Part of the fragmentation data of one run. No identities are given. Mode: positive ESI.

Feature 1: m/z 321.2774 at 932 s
(303.274; 100),(285.263; 14),
(209.144; 13),(149.130; 11),
(123.102; 9),(163.106; 8),
(235.216; 8),(109.134; 8),
(261.227; 8),(193.145; 7)

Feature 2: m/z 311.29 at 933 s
(151.120; 100),(293.254; 86),
(275.270; 85),(109.075; 47),
(165.154; 44),(123.099; 36),
(191.148; 28),(95.072; 26),
(137.119; 26),(233.203; 24)

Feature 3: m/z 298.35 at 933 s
(280.296; 100),(281.253; 58),
(270.328; 50),(263.243; 26),
(200.215; 14),(154.134; 11),
(262.256; 9),(245.276; 7),
(253.270; 6),(242.270; 5)

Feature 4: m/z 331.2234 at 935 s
(261.143; 100),(313.242; 19),
(303.194; 8),(312.351; 7),
(247.219; 6),(275.049; 5),
(149.128; 5),(209.162; 4),
(191.198; 4),(229.136; 3)

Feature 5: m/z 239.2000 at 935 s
(239.200; 100),(221.190; 46),
(193.195; 38),(109.101; 32),
(113.059; 31),(123.117; 30),
(137.132; 25),(151.111; 20),
(155.106; 20),(137.096; 19)

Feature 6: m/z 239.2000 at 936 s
(221.157; 100),(193.176; 57),
(203.134; 13),(137.117; 11),
(123.115; 10),(155.105; 8),
(183.110; 8),(169.109; 7),
(141.104; 5),(109.100; 5)

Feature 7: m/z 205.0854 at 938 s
(135.082; 100),(149.094; 70),
(187.235; 14),(177.216; 10),
(121.142; 6),(145.041; 3),
(147.063; 1),(164.172; 1),
(175.007; 1)

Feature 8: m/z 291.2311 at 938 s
(291.231; 100),(273.221; 40),
(245.226; 11),(255.210; 10),
(147.117; 8),(109.101; 6),
(207.136; 5),(195.138; 5),
(95.085; 4),(167.143; 4)

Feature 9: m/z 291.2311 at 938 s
(273.202; 100),(255.214; 13),
(245.227; 12),(147.100; 7),
(235.153; 4),(195.133; 3),
(167.135; 3),(109.119; 3),
(181.207; 2),(149.091; 2)

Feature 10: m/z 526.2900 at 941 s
(385.324; 100),(509.406; 56),
(517.895; 23),(508.347; 20),
(227.163; 6),(255.196; 3),
(483.290; 2),(341.292; 2),
(491.559; 1),(496.214; 1)

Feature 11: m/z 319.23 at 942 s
(301.223; 100),(197.169; 30),
(149.073; 19),(217.134; 18),
(151.111; 12),(179.111; 11),
(273.207; 11),(263.186; 10),
(191.146; 7),(135.047; 6)

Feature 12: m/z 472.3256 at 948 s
(427.307; 100),(315.183; 67),
(455.364; 55),(454.309; 9),
(343.112; 9),(437.322; 4),
(428.329; 3),(409.465; 3),
(456.014; 2),(321.356; 2)

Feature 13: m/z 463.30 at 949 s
(405.249; 100),(445.338; 68),
(376.261; 25),(446.251; 22),
(255.238; 18),(454.511; 15),
(403.413; 13),(427.265; 11),
(209.217; 9),(417.255; 9)

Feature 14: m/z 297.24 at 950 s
(297.239; 100),(109.101; 85),
(279.231; 84),(123.117; 67),
(95.085; 63),(137.132; 53),
(251.237; 51),(111.116; 45),
(151.148; 43),(97.101; 43)

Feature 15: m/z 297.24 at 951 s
(279.211; 100),(261.215; 23),
(251.299; 13),(151.147; 10),
(137.142; 8),(241.183; 7),
(123.084; 6),(233.226; 5),
(195.137; 5),(165.142; 5)

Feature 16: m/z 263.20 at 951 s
(263.200; 100),(175.111; 15),
(151.075; 9),(135.080; 8),
(179.106; 6),(165.091; 6),
(149.096; 6),(245.226; 5),
(123.116; 5),(245.189; 4)

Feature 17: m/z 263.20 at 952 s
(245.193; 100),(175.136; 30),
(123.100; 16),(179.193; 16),
(149.109; 14),(135.079; 14),
(151.129; 13),(165.179; 9),
(207.077; 9),(205.182; 9)

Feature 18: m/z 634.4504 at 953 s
(133.086; 100),(291.231; 90),
(247.205; 61),(165.091; 29),
(177.112; 25),(121.064; 21),
(147.080; 14),(209.117; 11),
(131.070; 7),(273.221; 7)

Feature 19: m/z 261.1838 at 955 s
(243.200; 100),(177.098; 72),
(191.109; 71),(149.064; 43),
(205.114; 40),(163.121; 32),
(135.089; 24),(217.220; 22),
(203.195; 20),(187.198; 10)

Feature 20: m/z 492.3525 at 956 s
(405.275; 100),(379.292; 20),
(380.313; 18),(474.388; 12),
(475.313; 9),(392.798; 8),
(363.388; 5),(447.391; 3),
(364.327; 3),(483.926; 3)

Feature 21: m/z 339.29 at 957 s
(321.323; 100),(283.180; 77),
(293.271; 15),(303.297; 11),
(151.152; 7),(275.279; 5),
(217.196; 4),(109.111; 4),
(285.330; 3),(165.152; 3)

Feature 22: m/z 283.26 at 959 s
(265.227; 100),(247.269; 55),
(123.119; 17),(227.053; 15),
(151.148; 14),(137.124; 12),
(165.182; 10),(191.174; 8),
(99.095; 8),(109.082; 8)

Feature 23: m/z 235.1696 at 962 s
(235.169; 100),(161.096; 16),
(165.091; 9),(151.075; 8),
(135.080; 7),(95.085; 6),
(179.106; 5),(217.158; 5),
(133.065; 3),(137.059; 3)

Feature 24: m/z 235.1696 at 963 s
(217.152; 100),(165.100; 55),
(151.090; 50),(179.098; 39),
(161.101; 32),(193.165; 24),
(97.134; 21),(207.226; 19),
(135.165; 18),(123.106; 14)

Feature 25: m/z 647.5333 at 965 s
(647.531; 100),(140.143; 45),
(600.531; 19),(563.369; 17),
(508.395; 17),(535.407; 12),
(526.458; 10),(460.412; 7),
(534.412; 5),(486.427; 4)

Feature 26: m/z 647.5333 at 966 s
(535.408; 100),(508.397; 65),
(600.552; 33),(629.518; 16),
(563.402; 13),(526.460; 8),
(547.632; 7),(545.365; 7),
(396.313; 5),(630.475; 5)

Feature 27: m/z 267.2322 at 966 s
(267.231; 100),(249.221; 39),
(137.132; 34),(183.138; 30),
(123.117; 25),(109.101; 24),
(95.085; 22),(151.148; 20),
(113.059; 16),(98.984; 15)

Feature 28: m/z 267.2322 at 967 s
(249.239; 100),(221.232; 16),
(231.214; 15),(165.127; 15),
(183.138; 14),(211.109; 13),
(151.140; 12),(123.102; 11),
(137.141; 11),(169.145; 6)

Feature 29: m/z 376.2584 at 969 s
(358.269; 100),(293.164; 39),
(359.222; 30),(302.270; 19),
(357.291; 9),(292.137; 8),
(291.279; 8),(274.231; 7),
(341.240; 6),(98.137; 6)

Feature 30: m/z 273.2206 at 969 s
(273.221; 100),(147.117; 15),
(255.210; 11),(217.159; 6),
(159.117; 4),(167.143; 3),
(109.101; 3),(199.148; 3),
(135.080; 3),(189.127; 3)

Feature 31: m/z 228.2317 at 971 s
(211.203; 100),(193.207; 80),
(210.238; 42),(175.177; 32),
(192.246; 11),(170.124; 8),
(166.089; 7),(169.194; 4),
(211.826; 4),(200.245; 4)

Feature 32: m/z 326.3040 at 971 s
(326.305; 100),(298.310; 78),
(284.294; 15),(97.101; 1),
(123.117; 1),(308.291; 1),
(95.085; 1),(111.116; 1),
(109.101; 1)

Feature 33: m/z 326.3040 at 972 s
(298.336; 100),(308.288; 39),
(183.104; 35),(309.291; 35),
(284.297; 16),(291.305; 6),
(270.196; 5),(205.126; 4),
(290.358; 4),(267.235; 4)

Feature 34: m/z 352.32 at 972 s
(95.085; 100),(335.294; 84),
(109.101; 73),(123.117; 55),
(317.283; 29),(142.159; 24),
(128.056; 23),(137.132; 21),
(161.132; 20),(121.101; 20)

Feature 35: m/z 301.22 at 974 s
(217.133; 100),(283.247; 73),
(245.172; 35),(140.154; 27),
(201.143; 25),(255.251; 24),
(149.087; 20),(273.192; 16),
(264.057; 16),(189.161; 16)

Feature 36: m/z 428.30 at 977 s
(271.134; 100),(299.143; 95),
(411.293; 44),(383.319; 35),
(410.392; 13),(365.415; 4),
(393.351; 3),(392.329; 3),
(341.125; 2),(205.204; 2)

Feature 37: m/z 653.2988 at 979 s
(597.197; 100),(635.255; 26),
(541.148; 16),(579.192; 10),
(581.240; 4),(598.105; 3),
(369.260; 2),(636.380; 2),
(546.816; 2),(523.230; 1)

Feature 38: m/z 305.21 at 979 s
(305.210; 100),(123.117; 68),
(183.138; 50),(127.075; 42),
(149.060; 29),(287.200; 24),
(165.127; 17),(212.237; 15),
(99.044; 12),(113.059; 11)

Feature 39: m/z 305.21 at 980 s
(287.226; 100),(183.152; 95),
(123.105; 28),(165.187; 22),
(127.038; 17),(149.101; 11),
(249.160; 10),(221.113; 10),
(151.074; 10),(235.267; 8)

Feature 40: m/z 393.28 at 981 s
(376.282; 100),(375.270; 48),
(337.119; 4),(271.262; 3),
(357.318; 3),(347.375; 2),
(309.295; 2),(333.285; 2),
(323.215; 2),(263.195; 1)

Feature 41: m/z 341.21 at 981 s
(219.138; 100),(341.210; 69),
(163.112; 55),(135.080; 53),
(298.310; 45),(149.060; 29),
(151.075; 26),(299.314; 13),
(201.127; 11),(149.096; 7)

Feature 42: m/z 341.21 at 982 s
(219.141; 100),(323.255; 52),
(285.180; 15),(201.171; 8),
(135.021; 7),(151.074; 7),
(324.358; 6),(163.194; 5),
(299.366; 5),(281.300; 5)

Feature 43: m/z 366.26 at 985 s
(348.293; 100),(349.262; 39),
(297.218; 22),(330.309; 17),
(308.332; 12),(331.410; 8),
(324.372; 7),(306.322; 7),
(123.125; 7),(310.384; 6)

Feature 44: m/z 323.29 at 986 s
(305.201; 100),(287.213; 21),
(267.167; 13),(265.230; 10),
(109.137; 8),(277.236; 7),
(165.142; 7),(191.213; 7),
(151.099; 6),(263.144; 6)

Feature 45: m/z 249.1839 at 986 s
(249.185; 100),(151.075; 15),
(135.080; 12),(165.091; 12),
(175.111; 11),(179.106; 8),
(149.096; 7),(231.174; 7),
(193.122; 7),(109.101; 7)

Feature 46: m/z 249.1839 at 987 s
(231.151; 100),(193.171; 36),
(151.114; 30),(179.164; 22),
(123.094; 21),(175.171; 21),
(135.164; 17),(137.092; 16),
(149.170; 16),(207.147; 10)

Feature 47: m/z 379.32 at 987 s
(109.101; 100),(123.117; 81),
(361.309; 80),(257.153; 61),
(151.148; 51),(149.059; 49),
(149.132; 46),(95.085; 39),
(137.132; 33),(137.096; 32)

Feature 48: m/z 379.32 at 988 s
(361.282; 100),(343.315; 13),
(257.165; 11),(362.305; 6),
(149.147; 6),(251.135; 6),
(321.252; 6),(333.242; 6),
(323.219; 5),(319.343; 5)

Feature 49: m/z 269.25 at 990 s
(251.225; 100),(233.231; 54),
(123.091; 12),(109.068; 12),
(127.109; 10),(149.126; 9),
(137.103; 7),(227.063; 6),
(151.187; 5),(193.209; 5)

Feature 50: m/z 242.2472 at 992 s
(224.245; 100),(225.180; 42),
(207.219; 34),(206.181; 28),
(154.146; 5),(182.233; 5),
(201.171; 4),(143.074; 4),
(123.134; 4),(121.124; 4)

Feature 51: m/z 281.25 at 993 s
(263.223; 100),(245.259; 31),
(264.286; 18),(207.093; 17),
(223.238; 15),(235.259; 11),
(151.136; 9),(205.100; 9),
(165.168; 7),(246.296; 7)

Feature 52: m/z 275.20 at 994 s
(257.182; 100),(191.124; 66),
(205.222; 38),(219.148; 32),
(149.007; 23),(177.144; 20),
(107.106; 16),(201.141; 14),
(217.225; 12),(135.130; 11)

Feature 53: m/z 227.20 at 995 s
(209.117; 100),(169.066; 44),
(165.120; 43),(210.129; 18),
(133.069; 16),(139.087; 12),
(181.104; 12),(163.120; 8),
(121.033; 6),(149.190; 6)

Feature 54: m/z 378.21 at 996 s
(360.272; 100),(361.328; 49),
(228.214; 22),(227.290; 18),
(332.261; 17),(333.269; 12),
(193.146; 11),(113.023; 11),
(322.340; 9),(111.125; 7)

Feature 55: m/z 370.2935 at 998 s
(353.260; 100),(227.096; 80),
(352.350; 66),(314.211; 8),
(310.322; 6),(334.334; 6),
(335.303; 5),(325.255; 4),
(324.315; 4),(315.130; 4)

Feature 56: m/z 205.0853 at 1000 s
(149.087; 100),(135.062; 100),
(163.201; 23),(187.126; 20),
(177.014; 20),(121.135; 14),
(147.189; 8),(145.122; 4),
(105.036; 2),(111.115; 1)

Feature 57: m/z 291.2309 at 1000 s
(291.231; 100),(273.221; 44),
(255.210; 11),(245.226; 11),
(147.117; 10),(109.101; 6),
(195.138; 5),(121.101; 4),
(95.085; 4),(123.117; 3)

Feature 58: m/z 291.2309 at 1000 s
(273.191; 100),(255.194; 12),
(245.222; 11),(147.116; 9),
(273.930; 5),(235.135; 4),
(195.135; 3),(109.094; 3),
(167.123; 3),(203.230; 2)

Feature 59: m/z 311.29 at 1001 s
(151.161; 100),(275.305; 87),
(293.289; 79),(165.191; 46),
(123.129; 36),(191.186; 28),
(233.247; 26),(137.156; 24),
(95.125; 23),(179.213; 22)

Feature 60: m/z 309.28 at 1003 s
(291.260; 100),(251.209; 30),
(273.257; 25),(109.114; 16),
(165.155; 10),(253.195; 10),
(123.088; 8),(292.332; 8),
(277.265; 6),(149.179; 6)

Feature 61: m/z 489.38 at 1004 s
(489.377; 100),(105.069; 28),
(377.253; 17),(119.049; 3),
(140.107; 1),(335.255; 1),
(474.355; 1),(362.229; 1),
(255.231; 1),(223.130; 1)

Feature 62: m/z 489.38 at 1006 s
(377.283; 100),(383.179; 15),
(293.125; 15),(471.390; 13),
(369.192; 12),(335.270; 9),
(472.339; 8),(105.070; 7),
(474.324; 6),(229.052; 6)

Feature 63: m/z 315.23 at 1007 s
(297.160; 100),(117.082; 71),
(259.131; 47),(149.128; 30),
(298.305; 27),(231.135; 24),
(193.201; 23),(203.180; 18),
(165.037; 17),(233.165; 16)

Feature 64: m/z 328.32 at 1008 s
(310.305; 100),(311.239; 43),
(328.317; 27),(169.147; 20),
(170.133; 18),(272.148; 6),
(300.353; 5),(268.248; 4),
(299.214; 3),(286.217; 3)

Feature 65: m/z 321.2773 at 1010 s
(303.245; 100),(209.166; 27),
(263.239; 14),(285.337; 12),
(251.170; 11),(304.153; 10),
(265.180; 10),(151.127; 9),
(149.149; 9),(123.080; 9)

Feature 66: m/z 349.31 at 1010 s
(349.306; 100),(109.101; 62),
(123.117; 44),(95.085; 28),
(151.148; 27),(137.132; 24),
(111.116; 20),(149.132; 19),
(125.096; 19),(97.064; 17)

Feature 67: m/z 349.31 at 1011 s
(331.317; 100),(123.133; 17),
(291.237; 16),(191.219; 13),
(313.292; 12),(293.183; 10),
(149.179; 10),(125.119; 8),
(235.256; 7),(237.275; 7)

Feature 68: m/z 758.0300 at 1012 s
(740.481; 100),(722.548; 21),
(281.155; 19),(741.572; 18),
(646.483; 18),(282.238; 14),
(429.126; 10),(645.463; 10),
(339.956; 10),(255.272; 10)

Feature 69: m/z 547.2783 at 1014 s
(530.418; 100),(529.450; 64),
(461.395; 37),(435.408; 19),
(349.312; 8),(528.649; 8),
(489.429; 4),(487.424; 3),
(184.151; 3),(434.479; 3)

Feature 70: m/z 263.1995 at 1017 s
(263.200; 100),(175.111; 18),
(135.080; 16),(151.075; 15),
(165.091; 12),(149.096; 8),
(179.106; 8),(123.117; 8),
(161.096; 7),(189.127; 6)

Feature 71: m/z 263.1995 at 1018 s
(245.155; 100),(175.105; 35),
(135.070; 18),(149.087; 18),
(179.128; 17),(165.186; 16),
(151.084; 15),(207.102; 12),
(189.093; 10),(161.155; 9)

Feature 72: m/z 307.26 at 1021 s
(289.233; 100),(271.231; 15),
(251.132; 14),(249.302; 13),
(123.164; 11),(181.197; 10),
(223.174; 9),(137.060; 9),
(205.192; 9),(109.102; 9)

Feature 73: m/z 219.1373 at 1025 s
(201.252; 100),(149.126; 66),
(135.117; 57),(163.169; 40),
(177.220; 17),(173.152; 12),
(191.114; 11),(131.148; 8),
(175.223; 6),(161.169; 6)

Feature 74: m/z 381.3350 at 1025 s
(363.325; 100),(109.101; 48),
(123.117; 29),(151.148; 27),
(345.315; 24),(191.179; 19),
(95.085; 18),(137.132; 18),
(163.148; 16),(149.132; 12)

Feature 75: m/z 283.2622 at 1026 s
(283.262; 100),(95.085; 40),
(109.101; 40),(123.117; 31),
(97.101; 17),(121.101; 17),
(135.117; 16),(151.148; 14),
(227.083; 14),(149.132; 14)

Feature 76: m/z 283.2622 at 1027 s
(265.235; 100),(247.235; 46),
(123.104; 13),(151.185; 10),
(137.119; 10),(165.155; 8),
(227.101; 6),(181.178; 6),
(141.111; 6),(191.174; 5)

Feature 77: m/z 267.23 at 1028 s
(267.231; 100),(249.221; 33),
(183.138; 24),(137.132; 20),
(123.117; 15),(109.101; 12),
(151.148; 12),(95.085; 10),
(113.059; 9),(179.143; 9)

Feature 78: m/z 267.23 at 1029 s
(249.200; 100),(183.132; 19),
(221.152; 18),(231.245; 17),
(165.152; 13),(151.144; 13),
(123.158; 12),(137.089; 10),
(211.073; 10),(109.095; 8)

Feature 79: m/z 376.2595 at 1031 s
(358.277; 100),(293.249; 64),
(359.261; 47),(302.188; 37),
(357.301; 17),(292.335; 13),
(240.259; 12),(316.294; 10),
(331.197; 8),(320.267; 8)

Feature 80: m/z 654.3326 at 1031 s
(599.250; 100),(543.189; 79),
(369.181; 46),(313.120; 24),
(611.326; 15),(581.238; 11),
(487.125; 8),(283.108; 8),
(181.026; 6),(526.359; 4)

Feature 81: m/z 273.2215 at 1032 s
(273.221; 100),(147.117; 16),
(255.210; 13),(217.158; 5),
(159.116; 5),(109.101; 4),
(167.143; 3),(199.148; 3),
(135.080; 3),(127.112; 3)

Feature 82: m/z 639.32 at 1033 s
(583.248; 100),(369.182; 37),
(611.325; 33),(527.186; 30),
(639.314; 26),(582.244; 20),
(526.183; 13),(433.153; 8),
(394.089; 8),(395.091; 7)

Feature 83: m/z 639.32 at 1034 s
(583.281; 100),(611.352; 45),
(582.326; 21),(369.170; 5),
(527.382; 4),(622.415; 3),
(621.359; 3),(581.355; 1),
(433.197; 1),(526.199; 1)

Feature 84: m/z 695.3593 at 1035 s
(686.718; 100),(677.727; 52),
(678.583; 32),(637.461; 20),
(635.419; 12),(583.477; 10),
(659.581; 6),(648.588; 6),
(283.245; 6),(565.574; 6)

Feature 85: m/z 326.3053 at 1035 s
(326.305; 100),(298.310; 77),
(284.294; 15),(308.291; 1),
(95.085; 1),(97.101; 1),
(123.117; 1),(109.101; 1),
(267.267; 1),(111.117; 1)

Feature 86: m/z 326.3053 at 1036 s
(298.342; 100),(308.308; 31),
(309.267; 27),(183.098; 23),
(284.325; 15),(291.292; 6),
(290.305; 3),(270.247; 3),
(228.195; 3),(266.286; 2)

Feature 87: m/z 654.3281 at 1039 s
(598.238; 100),(581.241; 59),
(370.184; 42),(369.181; 35),
(542.174; 20),(637.307; 19),
(636.292; 19),(580.227; 17),
(133.086; 16),(525.173; 13)

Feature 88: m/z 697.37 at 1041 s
(639.401; 100),(591.179; 42),
(680.420; 24),(679.583; 22),
(323.358; 15),(637.411; 14),
(565.424; 10),(638.609; 9),
(669.493; 4),(640.562; 4)

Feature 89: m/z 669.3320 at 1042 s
(652.369; 100),(651.489; 47),
(611.409; 38),(613.264; 32),
(624.327; 25),(295.309; 24),
(639.330; 17),(255.195; 16),
(339.885; 15),(593.515; 10)

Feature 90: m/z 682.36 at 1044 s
(637.300; 100),(665.419; 95),
(255.211; 15),(674.054; 3),
(673.389; 3),(624.285; 2),
(647.589; 1),(581.281; 1),
(626.249; 1),(638.243; 1)

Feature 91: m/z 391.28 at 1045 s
(373.353; 100),(279.175; 23),
(345.309; 22),(149.046; 18),
(289.282; 10),(333.312; 8),
(321.305; 8),(374.375; 7),
(167.011; 7),(335.313; 6)

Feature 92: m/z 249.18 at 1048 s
(231.189; 100),(179.121; 25),
(193.088; 25),(165.154; 25),
(151.127; 23),(135.137; 19),
(123.094; 18),(109.082; 17),
(137.160; 11),(149.089; 11)

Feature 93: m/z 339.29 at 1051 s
(321.258; 100),(283.180; 33),
(293.323; 25),(303.268; 6),
(279.185; 5),(140.174; 4),
(265.316; 4),(281.292; 4),
(322.287; 4),(155.112; 3)

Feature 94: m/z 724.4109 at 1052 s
(255.232; 100),(716.066; 56),
(707.489; 40),(689.461; 38),
(706.631; 35),(661.463; 24),
(666.592; 16),(256.257; 15),
(583.722; 13),(638.447; 12)

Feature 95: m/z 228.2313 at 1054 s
(211.170; 100),(193.170; 79),
(175.220; 35),(210.189; 28),
(192.182; 9),(166.113; 8),
(200.153; 4),(170.117; 4),
(165.214; 4),(169.176; 3)

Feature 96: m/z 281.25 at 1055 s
(263.220; 100),(235.235; 36),
(245.231; 26),(207.138; 24),
(264.246; 22),(197.225; 12),
(165.170; 10),(123.082; 9),
(151.186; 9),(183.153; 9)

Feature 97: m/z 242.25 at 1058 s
(224.213; 100),(206.201; 26),
(207.219; 17),(200.185; 9),
(74.059; 8),(196.247; 7),
(144.145; 7),(189.155; 6),
(172.224; 6),(130.001; 5)

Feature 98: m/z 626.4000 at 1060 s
(609.329; 100),(341.255; 37),
(553.301; 20),(285.247; 3),
(309.254; 2),(609.965; 2),
(255.298; 2),(591.533; 1),
(607.540; 1)

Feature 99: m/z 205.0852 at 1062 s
(149.092; 100),(135.161; 32),
(163.206; 17),(187.168; 9),
(109.116; 9),(177.225; 7),
(161.193; 3),(164.133; 2),
(188.184; 2)

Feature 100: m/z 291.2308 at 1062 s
(291.231; 100),(273.221; 44),
(255.210; 12),(245.226; 11),
(147.116; 11),(109.101; 7),
(167.143; 4),(121.101; 4),
(195.138; 4),(123.116; 4)

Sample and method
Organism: Homo sapiens
Mass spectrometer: LTQ Orbitrap Velos
Preparation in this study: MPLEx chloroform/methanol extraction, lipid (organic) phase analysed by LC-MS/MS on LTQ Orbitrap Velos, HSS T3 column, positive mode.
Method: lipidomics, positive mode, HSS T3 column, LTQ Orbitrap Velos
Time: 24 h
Material: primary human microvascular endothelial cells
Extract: MPLEx chloroform phase (lipids)
Treatment: mock infection
Title: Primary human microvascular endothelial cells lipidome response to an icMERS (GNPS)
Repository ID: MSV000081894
